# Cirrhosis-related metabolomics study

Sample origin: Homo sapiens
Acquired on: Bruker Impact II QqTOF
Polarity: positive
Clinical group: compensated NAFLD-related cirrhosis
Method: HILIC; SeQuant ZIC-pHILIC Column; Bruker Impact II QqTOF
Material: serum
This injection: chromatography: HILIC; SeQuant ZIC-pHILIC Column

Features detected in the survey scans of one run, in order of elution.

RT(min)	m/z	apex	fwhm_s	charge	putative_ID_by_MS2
17.68	123.003	4.8e3	53	-
17.73	993.011	5.3e3	48	-
17.83	870.007	2.9e3	51	-
18.02	448.978	3.1e4	21	1
18.02	694.987	1.2e4	18	1
18.02	776.991	7.4e3	21	1
18.02	858.993	4.7e3	18	1
18.02	844.980	3.3e3	18	-
18.07	284.972	4.8e4	24	1
18.07	202.969	3.7e4	24	1
18.07	530.981	2.8e4	18	1
18.07	612.984	1.8e4	18	1
18.07	366.975	1.3e4	24	1
18.07	680.972	5.5e3	18	1
18.07	762.977	4.8e3	18	1
18.12	120.966	4.7e4	26	1
18.12	516.965	8.7e3	24	1
18.12	598.969	6.9e3	21	1
18.12	270.956	6.3e3	29	-
18.12	434.963	5.9e3	26	1
18.12	710.960	5.5e3	21	1
18.12	792.963	3.9e3	18	1
18.12	696.947	3.7e3	24	1
18.17	546.955	1.4e4	24	1
18.17	464.953	1.2e4	26	1
18.17	628.958	7.9e3	21	1
18.17	614.941	4.4e3	23	1
18.17	644.932	3.8e3	23	-
18.17	778.949	2.8e3	12	1
18.22	532.939	6.6e3	23	1
18.22	382.949	6.2e3	26	1
18.22	562.929	5.7e3	21	1
18.22	726.933	2.9e3	18	-
18.27	300.946	1.5e4	27	1
18.27	480.927	5.2e3	23	1
18.27	450.936	4.3e3	26	1
18.32	218.943	1.5e4	29	1
18.32	548.913	4.3e3	20	1
18.32	286.930	4.1e3	27	-
18.32	398.923	3.1e3	23	-
18.32	466.911	2.9e3	22	-
18.37	136.940	6.7e4	31	1
18.37	316.920	5.0e3	26	-
18.47	234.917	3.6e3	21	-
18.47	122.925	7.0e3	27	-
20.13	118.087	3.5e3	523	-	C5H12NO2+
24.59	83.021	7.3e3	493	-
27.73	250.177	3.2e3	53	-
27.80	228.196	9.5e3	66	-	C13H26NO2+
29.29	73.065	3.3e3	73	-
